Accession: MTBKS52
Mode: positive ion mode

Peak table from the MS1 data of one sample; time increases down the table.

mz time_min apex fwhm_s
101.058 8.20 1.2e1 5
141.964 8.21 6.6e1 5
102.507 8.21 7.1e0 3
128.959 8.22 4.7e1 6
113.965 8.24 3.7e1 8
100.511 8.25 2.7e1 9
143.957 8.25 2.3e1 3
250.179 8.27 2.4e1 4
172.002 8.28 3.7e1 5
111.520 8.29 3.1e1 4
110.532 8.29 9.1e0 5
139.990 8.30 1.8e1 3
169.978 8.30 1.7e1 3
176.972 8.30 7.3e0 9
113.017 8.30 1.6e1 7
156.971 8.32 3.0e1 8
158.011 8.35 2.5e1 3
101.074 8.35 1.3e1 5
147.969 8.35 1.3e1 3
256.924 8.35 8.1e0 4
243.872 8.35 9.1e0 4
143.048 8.35 7.1e0 4
159.967 8.36 3.3e1 9
113.013 8.36 1.4e1 5
115.957 8.36 5.1e0 4
182.986 8.38 4.4e1 10
128.958 8.38 4.4e1 3
130.008 8.39 1.5e1 5
117.927 8.39 8.1e0 5
223.991 8.40 1.8e1 6
112.521 8.40 1.8e1 7
100.010 8.40 9.1e0 6
169.978 8.41 2.2e1 5
141.009 8.41 8.3e0 4
109.023 8.41 5.1e0 5
179.991 8.42 3.0e0 3
199.123 8.43 7.1e0 4
101.046 8.43 5.2e0 5
284.926 8.46 8.1e0 6
110.020 8.47 7.0e1 22
